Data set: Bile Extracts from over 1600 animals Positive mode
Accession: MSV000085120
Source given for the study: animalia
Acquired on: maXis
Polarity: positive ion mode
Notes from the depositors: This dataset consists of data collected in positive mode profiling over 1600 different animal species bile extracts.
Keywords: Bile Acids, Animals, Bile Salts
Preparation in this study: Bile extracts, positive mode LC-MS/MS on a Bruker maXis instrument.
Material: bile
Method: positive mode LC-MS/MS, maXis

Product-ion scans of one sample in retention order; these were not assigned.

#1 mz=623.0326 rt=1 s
• 269.940 = 5
• 287.949 = 5
• 289.943 = 8
• 290.928 = 6
• 291.935 = 5
• 329.956 = 4
• 331.956 = 14
• 351.960 = 8
• 353.957 = 5
• 373.965 = 4
• 393.971 = 24
• 413.976 = 16
• 415.971 = 16
• 455.986 = 19
• 457.981 = 6
• 475.994 = 26
• 477.991 = 43
• 478.992 = 5
• 540.006 = 100
• 541.007 = 12
• 558.018 = 37
• 623.033 = 93

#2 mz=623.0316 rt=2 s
• 125.992 = 5
• 289.943 = 9
• 290.927 = 4
• 329.958 = 6
• 331.952 = 12
• 351.958 = 10
• 353.957 = 6
• 373.968 = 6
• 393.971 = 25
• 395.965 = 5
• 413.974 = 15
• 415.971 = 14
• 455.987 = 20
• 457.984 = 8
• 475.993 = 25
• 477.989 = 41
• 478.987 = 6
• 540.006 = 100
• 541.007 = 14
• 558.016 = 35
• 559.020 = 5
• 623.032 = 92

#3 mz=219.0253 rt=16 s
• 95.017 = 5
• 104.107 = 100
• 124.087 = 4
• 144.099 = 8
• 200.099 = 12
• 217.075 = 6
• 217.101 = 14

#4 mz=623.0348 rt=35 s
• 269.934 = 5
• 289.943 = 10
• 290.925 = 7
• 329.953 = 6
• 331.950 = 13
• 351.962 = 10
• 352.943 = 6
• 353.952 = 5
• 393.970 = 22
• 413.980 = 14
• 415.972 = 16
• 455.987 = 22
• 457.980 = 10
• 475.993 = 19
• 476.993 = 5
• 477.990 = 32
• 478.986 = 5
• 540.007 = 100
• 541.013 = 15
• 558.019 = 37
• 559.021 = 7
• 623.032 = 88

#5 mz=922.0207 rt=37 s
• 96.917 = 2
• 104.107 = 3
• 184.070 = 3
• 280.095 = 4
• 288.204 = 2
• 293.893 = 2
• 295.125 = 2
• 296.038 = 4
• 296.057 = 5
• 319.089 = 2
• 355.072 = 2
• 366.088 = 2
• 413.108 = 2
• 467.186 = 2
• 523.020 = 3
• 541.194 = 3
• 574.073 = 2
• 677.979 = 2
• 789.966 = 2
• 922.012 = 100

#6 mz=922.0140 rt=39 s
• 221.019 = 3
• 236.992 = 2
• 246.092 = 4
• 258.105 = 5
• 276.145 = 2
• 280.049 = 4
• 280.096 = 10
• 296.066 = 4
• 298.081 = 2
• 314.074 = 5
• 326.122 = 3
• 338.138 = 2
• 350.123 = 2
• 389.256 = 2
• 440.120 = 2
• 628.140 = 2
• 677.941 = 2
• 789.995 = 7
• 922.014 = 100

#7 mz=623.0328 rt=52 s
• 269.933 = 4
• 287.948 = 5
• 289.945 = 7
• 290.932 = 4
• 291.938 = 5
• 331.950 = 13
• 351.956 = 8
• 373.964 = 4
• 393.967 = 24
• 395.963 = 5
• 413.978 = 15
• 415.971 = 12
• 455.982 = 16
• 457.985 = 7
• 475.993 = 23
• 477.988 = 39
• 478.981 = 6
• 540.006 = 100
• 541.009 = 15
• 558.018 = 34
• 559.022 = 6
• 623.031 = 98

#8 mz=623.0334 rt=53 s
• 287.945 = 5
• 289.942 = 8
• 290.930 = 4
• 291.939 = 4
• 329.956 = 5
• 331.955 = 12
• 351.958 = 10
• 353.961 = 5
• 373.964 = 4
• 393.968 = 20
• 395.966 = 4
• 413.975 = 12
• 415.972 = 14
• 455.991 = 22
• 457.986 = 6
• 475.992 = 27
• 477.989 = 38
• 478.989 = 5
• 540.007 = 100
• 541.012 = 12
• 558.017 = 36
• 623.035 = 92

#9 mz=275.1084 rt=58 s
• 120.081 = 5
• 125.043 = 5
• 128.071 = 5
• 139.091 = 5
• 142.044 = 8
• 143.069 = 6
• 144.001 = 6
• 171.110 = 6
• 174.047 = 7
• 186.045 = 8
• 190.939 = 6
• 192.066 = 17
• 198.077 = 7
• 198.133 = 6
• 207.043 = 7
• 211.031 = 5
• 215.101 = 7
• 217.103 = 21
• 224.069 = 6
• 230.136 = 14
• 236.046 = 5
• 275.111 = 100

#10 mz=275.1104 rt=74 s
• 101.012 = 3
• 107.079 = 3
• 145.015 = 4
• 148.116 = 3
• 150.087 = 4
• 152.050 = 3
• 155.084 = 4
• 185.106 = 3
• 193.135 = 3
• 202.044 = 8
• 207.053 = 5
• 212.074 = 3
• 215.092 = 4
• 217.103 = 18
• 228.154 = 4
• 229.157 = 3
• 231.093 = 3
• 233.149 = 3
• 246.019 = 3
• 268.955 = 3
• 275.110 = 100

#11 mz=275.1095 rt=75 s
• 136.998 = 2
• 142.002 = 2
• 152.068 = 2
• 164.075 = 2
• 166.975 = 2
• 170.972 = 2
• 185.069 = 3
• 192.067 = 2
• 202.044 = 3
• 207.055 = 2
• 212.091 = 4
• 215.043 = 2
• 215.088 = 3
• 217.107 = 27
• 218.112 = 3
• 219.116 = 3
• 229.156 = 3
• 230.078 = 2
• 235.142 = 2
• 251.069 = 3
• 275.109 = 100

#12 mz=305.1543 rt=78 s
• 121.063 = 5
• 126.081 = 4
• 161.045 = 5
• 171.119 = 4
• 172.076 = 5
• 174.026 = 6
• 177.028 = 5
• 192.035 = 7
• 207.102 = 4
• 209.109 = 4
• 210.048 = 8
• 217.120 = 5
• 228.044 = 11
• 236.011 = 4
• 245.090 = 6
• 246.130 = 8
• 259.036 = 5
• 264.106 = 4
• 276.062 = 5
• 303.169 = 5
• 305.158 = 100

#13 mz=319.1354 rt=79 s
• 98.061 = 5
• 103.060 = 5
• 105.036 = 22
• 114.090 = 5
• 130.046 = 5
• 130.126 = 6
• 154.978 = 6
• 172.108 = 6
• 190.062 = 5
• 200.108 = 6
• 211.057 = 8
• 227.049 = 5
• 228.038 = 5
• 230.054 = 6
• 230.133 = 10
• 231.088 = 6
• 245.090 = 5
• 254.041 = 6
• 261.126 = 20
• 299.095 = 7
• 303.072 = 8
• 319.137 = 100

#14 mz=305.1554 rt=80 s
• 105.031 = 13
• 120.089 = 4
• 130.060 = 3
• 133.095 = 3
• 147.064 = 3
• 182.041 = 4
• 182.065 = 4
• 192.031 = 11
• 193.037 = 3
• 199.070 = 3
• 210.045 = 15
• 215.122 = 4
• 216.122 = 4
• 228.055 = 9
• 238.103 = 3
• 240.019 = 4
• 248.017 = 3
• 254.035 = 14
• 258.017 = 4
• 272.046 = 4
• 289.995 = 3
• 305.157 = 100

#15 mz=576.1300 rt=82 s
• 174.022 = 5
• 180.067 = 8
• 192.034 = 14
• 210.042 = 30
• 218.010 = 17
• 227.999 = 5
• 228.055 = 57
• 236.022 = 21
• 254.031 = 100
• 255.035 = 15
• 272.047 = 32
• 273.051 = 8
• 277.049 = 5
• 327.102 = 23
• 328.109 = 5
• 345.108 = 22
• 352.112 = 4
• 371.084 = 9
• 397.072 = 23
• 398.064 = 5
• 415.081 = 41
• 416.084 = 9

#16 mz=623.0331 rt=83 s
• 125.993 = 4
• 287.950 = 4
• 289.942 = 5
• 291.939 = 4
• 331.955 = 14
• 349.963 = 4
• 351.960 = 8
• 353.956 = 4
• 373.963 = 5
• 393.970 = 21
• 395.962 = 4
• 413.976 = 14
• 415.973 = 12
• 455.987 = 17
• 457.983 = 6
• 475.996 = 23
• 477.990 = 43
• 478.988 = 6
• 540.007 = 100
• 541.012 = 12
• 558.016 = 34
• 623.032 = 97

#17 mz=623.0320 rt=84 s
• 245.937 = 5
• 269.937 = 5
• 287.948 = 6
• 289.944 = 9
• 290.926 = 6
• 329.956 = 6
• 331.952 = 15
• 351.960 = 11
• 353.954 = 6
• 373.965 = 6
• 393.969 = 24
• 395.969 = 6
• 413.976 = 14
• 415.975 = 14
• 455.989 = 22
• 457.984 = 7
• 475.992 = 28
• 477.989 = 40
• 540.006 = 100
• 541.006 = 11
• 558.016 = 36
• 623.032 = 94

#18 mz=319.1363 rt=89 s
• 101.113 = 7
• 113.992 = 7
• 114.055 = 6
• 133.093 = 6
• 150.067 = 5
• 175.125 = 6
• 182.123 = 6
• 185.084 = 6
• 189.998 = 7
• 195.991 = 6
• 213.094 = 7
• 215.119 = 6
• 224.006 = 6
• 228.049 = 11
• 245.117 = 6
• 254.022 = 6
• 260.155 = 6
• 261.095 = 13
• 261.131 = 46
• 303.085 = 9
• 303.141 = 20
• 319.134 = 100

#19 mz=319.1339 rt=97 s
• 105.035 = 13
• 131.057 = 6
• 163.975 = 5
• 194.986 = 5
• 204.123 = 5
• 210.037 = 6
• 213.960 = 5
• 224.001 = 5
• 230.020 = 7
• 240.003 = 6
• 254.031 = 7
• 261.132 = 22
• 262.139 = 5
• 267.122 = 5
• 276.009 = 8
• 285.026 = 5
• 302.988 = 5
• 303.141 = 23
• 304.142 = 9
• 319.133 = 100

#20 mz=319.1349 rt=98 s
• 105.033 = 25
• 106.028 = 7
• 107.051 = 6
• 128.067 = 12
• 142.093 = 7
• 163.134 = 5
• 170.953 = 8
• 186.107 = 5
• 205.056 = 5
• 210.972 = 6
• 223.958 = 5
• 224.009 = 5
• 228.034 = 5
• 230.993 = 6
• 235.093 = 5
• 243.013 = 5
• 254.032 = 10
• 261.133 = 48
• 283.136 = 7
• 299.108 = 8
• 303.128 = 8
• 319.136 = 100

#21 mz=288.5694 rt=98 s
• 105.034 = 78
• 106.037 = 8
• 130.084 = 10
• 144.103 = 10
• 174.022 = 17
• 180.070 = 9
• 192.035 = 36
• 199.031 = 6
• 210.045 = 70
• 211.046 = 8
• 214.040 = 5
• 215.018 = 6
• 218.004 = 9
• 228.055 = 100
• 229.056 = 14
• 233.054 = 5
• 236.022 = 13
• 254.033 = 69
• 255.041 = 14
• 258.019 = 6
• 270.064 = 4
• 272.045 = 19

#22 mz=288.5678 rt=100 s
• 105.033 = 92
• 106.041 = 6
• 130.084 = 12
• 144.099 = 8
• 174.022 = 19
• 180.070 = 9
• 192.030 = 38
• 193.030 = 5
• 199.031 = 7
• 210.044 = 88
• 211.043 = 9
• 212.051 = 7
• 214.038 = 9
• 218.012 = 6
• 228.001 = 4
• 228.052 = 100
• 229.056 = 6
• 236.019 = 12
• 254.034 = 50
• 255.038 = 7
• 258.030 = 4
• 272.043 = 16

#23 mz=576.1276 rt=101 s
• 105.034 = 8
• 180.066 = 5
• 192.032 = 9
• 210.044 = 30
• 218.013 = 9
• 228.053 = 44
• 229.057 = 5
• 236.021 = 17
• 254.032 = 100
• 255.038 = 12
• 272.042 = 31
• 273.043 = 5
• 327.103 = 16
• 328.102 = 3
• 345.109 = 17
• 346.104 = 7
• 358.060 = 5
• 371.088 = 5
• 397.071 = 16
• 398.066 = 4
• 415.081 = 38
• 416.078 = 7

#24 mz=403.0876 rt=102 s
• 105.033 = 100
• 105.075 = 8
• 132.079 = 8
• 134.059 = 18
• 144.104 = 9
• 162.052 = 7
• 198.052 = 8
• 214.038 = 8
• 222.073 = 10
• 223.076 = 11
• 224.026 = 36
• 226.105 = 8
• 227.087 = 8
• 232.035 = 11
• 236.014 = 8
• 242.023 = 8
• 256.096 = 10
• 295.109 = 42
• 300.077 = 12
• 339.085 = 13
• 344.077 = 9
• 346.051 = 11

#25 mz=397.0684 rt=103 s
• 144.080 = 100
• 145.084 = 12
• 174.025 = 8
• 192.033 = 6
• 210.044 = 20
• 217.095 = 23
• 218.095 = 8
• 228.052 = 25
• 254.030 = 7
• 272.045 = 5

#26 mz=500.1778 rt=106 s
• 142.062 = 5
• 144.082 = 15
• 181.029 = 8
• 184.068 = 14
• 191.999 = 6
• 207.053 = 20
• 225.070 = 7
• 233.071 = 13
• 234.019 = 10
• 251.082 = 42
• 254.036 = 6
• 274.094 = 7
• 275.994 = 5
• 277.089 = 17
• 278.102 = 10
• 279.108 = 6
• 321.067 = 8
• 321.119 = 100
• 322.126 = 17
• 323.131 = 8
• 323.998 = 5
• 380.094 = 6

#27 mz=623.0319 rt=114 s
• 125.991 = 5
• 287.944 = 5
• 289.943 = 7
• 290.928 = 5
• 291.940 = 5
• 331.953 = 12
• 351.963 = 9
• 353.958 = 5
• 393.970 = 22
• 395.963 = 4
• 413.973 = 15
• 415.971 = 16
• 455.986 = 23
• 457.981 = 7
• 475.994 = 24
• 477.990 = 39
• 478.981 = 4
• 540.006 = 100
• 541.007 = 12
• 558.016 = 34
• 559.017 = 4
• 623.031 = 89

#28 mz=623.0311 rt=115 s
• 269.937 = 6
• 289.941 = 8
• 290.926 = 5
• 329.961 = 5
• 331.954 = 12
• 349.962 = 4
• 351.958 = 8
• 353.955 = 6
• 373.968 = 5
• 393.969 = 25
• 413.974 = 18
• 415.971 = 13
• 455.987 = 18
• 457.982 = 7
• 475.992 = 21
• 477.990 = 41
• 478.984 = 4
• 540.006 = 100
• 541.005 = 12
• 558.014 = 31
• 559.022 = 4
• 623.032 = 81

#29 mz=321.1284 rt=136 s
• 207.055 = 3
• 261.129 = 37
• 262.133 = 5
• 279.067 = 4
• 319.071 = 6
• 319.137 = 100
• 321.128 = 4

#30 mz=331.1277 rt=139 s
• 169.044 = 8
• 169.075 = 100
• 170.076 = 9
• 241.095 = 22
• 242.102 = 4
• 275.103 = 10
• 331.126 = 56

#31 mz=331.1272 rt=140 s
• 149.058 = 3
• 169.077 = 100
• 170.079 = 9
• 241.096 = 17
• 271.104 = 3
• 275.108 = 10
• 331.128 = 44

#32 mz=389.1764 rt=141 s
• 114.054 = 3
• 133.104 = 4
• 151.064 = 2
• 151.084 = 3
• 153.068 = 4
• 170.148 = 2
• 171.071 = 3
• 174.041 = 3
• 175.151 = 3
• 184.075 = 5
• 192.079 = 3
• 195.079 = 2
• 196.077 = 2
• 196.103 = 3
• 213.142 = 3
• 219.077 = 3
• 229.160 = 2
• 243.126 = 3
• 252.084 = 3
• 271.099 = 3
• 327.085 = 4
• 389.178 = 100

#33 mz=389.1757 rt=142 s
• 103.063 = 2
• 141.073 = 2
• 142.087 = 3
• 149.026 = 2
• 153.036 = 3
• 156.076 = 2
• 159.113 = 2
• 175.123 = 2
• 175.148 = 2
• 181.096 = 2
• 184.064 = 3
• 198.149 = 2
• 214.128 = 2
• 216.147 = 2
• 225.150 = 2
• 230.112 = 2
• 265.114 = 2
• 317.075 = 3
• 327.082 = 4
• 369.241 = 2
• 387.208 = 3
• 389.176 = 100

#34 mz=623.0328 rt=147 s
• 269.938 = 5
• 287.948 = 4
• 289.945 = 6
• 290.927 = 4
• 291.939 = 4
• 331.955 = 12
• 351.957 = 8
• 353.959 = 4
• 393.971 = 21
• 395.968 = 4
• 413.975 = 12
• 415.968 = 13
• 416.960 = 5
• 455.986 = 19
• 457.988 = 5
• 475.993 = 21
• 477.989 = 39
• 478.989 = 6
• 540.006 = 100
• 541.009 = 12
• 558.019 = 30
• 623.034 = 90

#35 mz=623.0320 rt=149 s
• 125.992 = 4
• 204.976 = 4
• 289.942 = 6
• 290.925 = 5
• 331.954 = 14
• 333.950 = 4
• 351.959 = 8
• 353.955 = 5
• 373.961 = 4
• 393.968 = 22
• 395.963 = 5
• 413.976 = 16
• 415.971 = 13
• 455.989 = 21
• 457.982 = 7
• 475.992 = 27
• 477.990 = 43
• 478.989 = 5
• 540.005 = 100
• 541.009 = 13
• 558.017 = 32
• 623.032 = 97

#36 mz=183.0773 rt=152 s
• 98.978 = 9
• 100.975 = 9
• 100.993 = 20
• 113.038 = 6
• 113.963 = 6
• 117.037 = 7
• 119.002 = 25
• 126.041 = 6
• 136.080 = 6
• 137.011 = 48
• 139.053 = 24
• 145.019 = 22
• 148.058 = 12
• 152.061 = 7
• 153.073 = 7
• 155.023 = 6
• 161.010 = 7
• 161.069 = 58
• 163.027 = 82
• 179.021 = 12
• 181.038 = 100
• 183.081 = 20

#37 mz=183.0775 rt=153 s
• 100.992 = 24
• 119.000 = 24
• 124.068 = 9
• 126.039 = 7
• 131.970 = 9
• 136.073 = 8
• 137.012 = 41
• 138.016 = 6
• 139.049 = 18
• 139.073 = 8
• 145.017 = 26
• 148.058 = 6
• 151.026 = 7
• 155.021 = 13
• 161.013 = 12
• 161.067 = 24
• 163.027 = 91
• 164.035 = 7
• 167.015 = 7
• 179.020 = 18
• 181.007 = 14
• 181.038 = 100

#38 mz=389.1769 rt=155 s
• 104.112 = 21
• 112.041 = 7
• 119.087 = 31
• 120.082 = 10
• 123.119 = 9
• 133.081 = 6
• 133.103 = 20
• 135.114 = 13
• 136.081 = 6
• 137.038 = 6
• 151.111 = 6
• 175.148 = 33
• 184.074 = 13
• 195.145 = 8
• 211.151 = 6
• 214.064 = 6
• 251.152 = 6
• 266.079 = 6
• 297.137 = 7
• 298.092 = 7
• 370.122 = 7
• 389.179 = 100

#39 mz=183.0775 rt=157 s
• 95.015 = 3
• 100.992 = 9
• 113.038 = 10
• 117.039 = 10
• 119.001 = 18
• 124.076 = 5
• 124.986 = 4
• 126.043 = 8
• 131.977 = 5
• 135.049 = 4
• 137.011 = 26
• 139.052 = 39
• 145.016 = 33
• 148.058 = 8
• 151.028 = 5
• 155.020 = 4
• 161.013 = 7
• 161.064 = 29
• 163.027 = 77
• 179.019 = 4
• 181.037 = 100
• 183.077 = 27

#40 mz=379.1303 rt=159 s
• 163.027 = 8
• 177.039 = 7
• 180.059 = 5
• 181.034 = 6
• 184.073 = 5
• 189.041 = 8
• 201.076 = 6
• 202.105 = 5
• 207.053 = 29
• 221.069 = 18
• 233.062 = 17
• 247.093 = 8
• 251.081 = 33
• 261.124 = 8
• 265.092 = 12
• 277.096 = 37
• 278.094 = 6
• 319.139 = 72
• 320.117 = 12
• 321.122 = 17
• 377.141 = 100
• 379.126 = 46

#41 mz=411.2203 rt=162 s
• 104.109 = 16
• 111.040 = 16
• 133.088 = 10
• 155.070 = 15
• 173.079 = 16
• 184.074 = 100
• 212.087 = 10
• 217.069 = 10
• 230.148 = 11
• 231.064 = 12
• 232.099 = 9
• 233.069 = 19
• 251.074 = 32
• 259.082 = 11
• 277.102 = 34
• 321.122 = 11
• 365.145 = 18
• 366.139 = 13
• 372.188 = 9
• 408.185 = 14
• 409.182 = 57
• 411.223 = 16

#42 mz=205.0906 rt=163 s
• 100.992 = 9
• 117.038 = 5
• 119.004 = 16
• 125.013 = 6
• 126.044 = 10
• 137.011 = 22
• 139.051 = 47
• 141.012 = 4
• 142.994 = 5
• 144.996 = 6
• 145.020 = 17
• 161.065 = 74
• 163.027 = 60
• 179.020 = 10
• 181.039 = 100
• 182.039 = 4
• 182.070 = 6
• 183.077 = 96
• 189.047 = 45
• 199.049 = 4
• 203.098 = 4
• 205.093 = 43

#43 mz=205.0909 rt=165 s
• 100.992 = 14
• 119.003 = 10
• 125.015 = 12
• 126.042 = 15
• 135.048 = 5
• 137.012 = 18
• 139.050 = 46
• 145.019 = 31
• 148.059 = 6
• 155.022 = 8
• 161.065 = 100
• 163.027 = 76
• 174.070 = 6
• 181.039 = 93
• 182.044 = 10
• 183.075 = 77
• 185.033 = 4
• 187.032 = 6
• 189.042 = 40
• 189.075 = 4
• 190.047 = 5
• 205.091 = 54

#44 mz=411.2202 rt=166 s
• 104.107 = 11
• 111.044 = 13
• 124.999 = 7
• 156.075 = 4
• 164.073 = 4
• 173.077 = 5
• 175.100 = 5
• 176.055 = 4
• 182.078 = 5
• 184.074 = 64
• 189.038 = 4
• 207.045 = 6
• 215.112 = 4
• 229.095 = 5
• 233.070 = 6
• 251.054 = 6
• 251.079 = 6
• 252.094 = 5
• 350.177 = 4
• 365.144 = 5
• 408.194 = 6
• 409.182 = 100

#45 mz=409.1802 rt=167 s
• 184.071 = 10
• 251.084 = 4
• 349.182 = 34
• 350.184 = 7
• 407.187 = 100
• 409.180 = 42

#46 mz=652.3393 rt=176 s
• 131.071 = 3
• 133.086 = 100
• 134.088 = 4
• 141.016 = 4
• 169.134 = 3
• 177.111 = 57
• 178.112 = 4
• 179.129 = 4
• 184.072 = 4
• 221.140 = 16
• 238.096 = 8
• 265.160 = 4
• 283.175 = 5
• 353.221 = 4
• 371.225 = 6
• 415.248 = 6
• 459.279 = 46
• 460.271 = 8
• 460.288 = 9
• 461.292 = 4
• 481.262 = 12

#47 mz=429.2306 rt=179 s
• 103.041 = 12
• 104.106 = 14
• 125.000 = 9
• 125.097 = 3
• 133.085 = 27
• 177.113 = 11
• 184.074 = 100
• 185.077 = 8
• 221.140 = 3
• 415.262 = 5

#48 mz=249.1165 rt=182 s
• 137.011 = 7
• 139.048 = 6
• 145.018 = 12
• 161.066 = 36
• 163.024 = 20
• 174.072 = 13
• 181.040 = 45
• 183.077 = 46
• 189.043 = 19
• 193.064 = 18
• 196.085 = 9
• 205.035 = 5
• 205.090 = 42
• 207.053 = 96
• 208.056 = 9
• 215.027 = 8
• 218.097 = 8
• 219.085 = 5
• 225.063 = 14
• 227.105 = 72
• 233.069 = 40
• 249.117 = 100

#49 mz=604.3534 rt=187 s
• 99.044 = 31
• 103.037 = 15
• 111.044 = 48
• 129.053 = 29
• 133.086 = 100
• 134.091 = 16
• 151.100 = 12
• 155.071 = 50
• 173.080 = 42
• 177.110 = 62
• 184.073 = 34
• 195.119 = 16
• 199.094 = 15
• 217.108 = 43
• 221.138 = 12
• 243.117 = 14
• 283.171 = 15
• 287.150 = 22
• 291.132 = 14
• 305.140 = 13
• 375.212 = 13
• 587.333 = 25

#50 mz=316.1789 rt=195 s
• 99.044 = 100
• 109.066 = 18
• 111.044 = 94
• 113.059 = 24
• 125.061 = 35
• 129.055 = 37
• 131.072 = 25
• 133.086 = 92
• 137.056 = 31
• 155.072 = 85
• 173.083 = 29
• 175.095 = 19
• 177.113 = 18
• 184.075 = 22
• 195.122 = 14
• 199.097 = 41
• 217.103 = 13
• 239.151 = 13
• 261.131 = 26
• 270.202 = 26
• 287.145 = 15
• 314.202 = 27

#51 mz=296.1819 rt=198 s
• 104.109 = 14
• 111.043 = 10
• 124.084 = 20
• 129.068 = 10
• 131.068 = 12
• 133.084 = 100
• 135.077 = 11
• 140.083 = 10
• 142.063 = 10
• 170.059 = 14
• 177.111 = 30
• 178.117 = 13
• 184.073 = 27
• 201.058 = 10
• 221.136 = 13
• 234.079 = 10
• 240.138 = 10
• 248.142 = 16
• 267.210 = 12
• 279.173 = 16
• 279.194 = 12
• 296.182 = 11

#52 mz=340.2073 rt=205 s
• 99.046 = 7
• 102.069 = 10
• 111.046 = 13
• 115.077 = 4
• 124.079 = 4
• 131.071 = 4
• 133.086 = 100
• 134.089 = 7
• 137.045 = 6
• 146.093 = 3
• 153.041 = 5
• 155.072 = 8
• 155.105 = 4
• 157.087 = 4
• 158.082 = 4
• 166.079 = 3
• 177.113 = 33
• 184.070 = 26
• 190.040 = 3
• 221.137 = 9
• 232.169 = 4
• 239.144 = 12

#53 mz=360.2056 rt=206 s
• 99.043 = 15
• 103.035 = 16
• 104.107 = 39
• 111.041 = 30
• 131.067 = 16
• 133.084 = 91
• 137.047 = 27
• 155.064 = 15
• 174.070 = 17
• 177.110 = 72
• 184.074 = 100
• 207.055 = 22
• 218.094 = 22
• 233.069 = 27
• 251.079 = 57
• 258.108 = 21
• 277.095 = 79
• 287.154 = 17
• 303.118 = 17
• 321.114 = 25
• 337.170 = 68
• 349.178 = 17

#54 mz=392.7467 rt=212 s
• 99.043 = 6
• 102.068 = 13
• 103.038 = 9
• 111.046 = 9
• 124.082 = 8
• 131.069 = 9
• 133.086 = 100
• 134.093 = 8
• 155.073 = 7
• 155.105 = 5
• 175.096 = 9
• 177.110 = 62
• 184.072 = 16
• 221.134 = 10
• 239.150 = 9
• 261.127 = 9
• 283.173 = 12
• 287.144 = 6
• 305.150 = 9
• 331.165 = 5
• 349.169 = 6
• 391.193 = 11

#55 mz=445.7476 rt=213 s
• 99.044 = 32
• 111.044 = 24
• 133.086 = 70
• 155.071 = 21
• 158.080 = 18
• 177.112 = 36
• 261.129 = 17
• 303.136 = 17
• 305.153 = 27
• 319.242 = 16
• 331.172 = 17
• 337.253 = 42
• 347.166 = 27
• 349.181 = 30
• 375.196 = 20
• 391.193 = 30
• 393.210 = 34
• 412.282 = 100
• 419.223 = 24
• 430.293 = 26
• 435.219 = 38
• 437.235 = 31

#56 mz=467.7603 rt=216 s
• 99.044 = 29
• 111.044 = 29
• 127.110 = 16
• 133.086 = 100
• 144.076 = 25
• 155.069 = 24
• 177.112 = 41
• 184.074 = 22
• 219.122 = 17
• 261.132 = 20
• 287.146 = 16
• 303.140 = 20
• 305.152 = 28
• 347.168 = 24
• 349.181 = 37
• 375.197 = 19
• 391.194 = 32
• 393.207 = 41
• 419.223 = 22
• 435.219 = 43
• 437.237 = 34
• 463.248 = 18

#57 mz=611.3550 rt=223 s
• 104.108 = 27
• 111.042 = 8
• 113.059 = 9
• 131.069 = 8
• 133.085 = 81
• 137.058 = 8
• 155.069 = 19
• 177.110 = 39
• 184.072 = 100
• 185.077 = 8
• 195.123 = 11
• 199.096 = 17
• 239.146 = 13
• 243.125 = 14
• 283.171 = 8
• 287.150 = 16
• 331.175 = 11
• 437.233 = 7
• 481.260 = 7
• 592.330 = 12
• 594.347 = 12
• 609.307 = 15

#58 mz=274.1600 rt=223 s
• 104.106 = 28
• 124.998 = 14
• 136.076 = 3
• 179.131 = 9
• 184.073 = 100
• 185.072 = 9
• 192.139 = 6
• 220.169 = 14
• 221.172 = 4
• 234.182 = 3
• 240.165 = 7
• 256.142 = 3
• 258.117 = 4
• 262.215 = 18
• 263.217 = 3
• 272.198 = 10

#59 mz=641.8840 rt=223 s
• 133.086 = 100
• 155.070 = 16
• 175.097 = 15
• 177.112 = 53
• 195.122 = 15
• 199.095 = 21
• 239.149 = 19
• 243.122 = 24
• 261.129 = 17
• 283.174 = 15
• 287.145 = 16
• 305.157 = 23
• 327.197 = 15
• 331.173 = 15
• 349.177 = 14
• 371.225 = 12
• 375.203 = 12
• 393.209 = 17
• 412.280 = 25
• 437.233 = 18
• 481.264 = 19
• 525.292 = 16

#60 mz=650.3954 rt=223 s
• 133.086 = 100
• 137.058 = 9
• 155.070 = 18
• 177.111 = 51
• 195.122 = 16
• 199.096 = 17
• 217.104 = 16
• 221.135 = 10
• 239.148 = 18
• 243.121 = 18
• 261.132 = 24
• 283.175 = 14
• 287.147 = 17
• 305.156 = 23
• 327.200 = 14
• 331.173 = 14
• 349.182 = 26
• 393.209 = 23
• 437.235 = 32
• 481.260 = 30
• 525.286 = 18
• 569.316 = 11

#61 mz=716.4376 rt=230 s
• 131.069 = 14
• 133.086 = 100
• 175.096 = 15
• 177.112 = 59
• 184.070 = 31
• 199.095 = 21
• 221.137 = 19
• 239.148 = 22
• 243.121 = 27
• 255.065 = 15
• 261.123 = 16
• 283.171 = 21
• 287.146 = 23
• 305.156 = 18
• 327.197 = 18
• 349.183 = 20
• 375.206 = 17
• 393.210 = 23
• 437.236 = 19
• 481.260 = 25
• 525.288 = 24
• 569.310 = 17

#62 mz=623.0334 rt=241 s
• 184.072 = 13
• 289.944 = 7
• 290.925 = 4
• 291.939 = 5
• 331.953 = 12
• 333.948 = 5
• 351.957 = 8
• 352.945 = 5
• 373.966 = 4
• 393.969 = 18
• 413.976 = 14
• 415.971 = 14
• 455.987 = 17
• 457.983 = 7
• 475.990 = 20
• 477.989 = 37
• 478.989 = 5
• 540.007 = 100
• 541.008 = 13
• 558.016 = 37
• 559.017 = 5
• 623.032 = 95

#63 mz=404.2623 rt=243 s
• 104.109 = 4
• 118.049 = 70
• 135.039 = 3
• 137.056 = 10
• 163.078 = 6
• 173.115 = 4
• 184.073 = 20
• 197.129 = 3
• 200.130 = 6
• 218.133 = 3
• 251.083 = 6
• 261.128 = 3
• 272.148 = 4
• 293.219 = 4
• 329.058 = 5
• 347.079 = 5
• 357.060 = 14
• 375.070 = 100
• 376.067 = 13
• 389.087 = 5
• 390.090 = 15
• 391.102 = 4
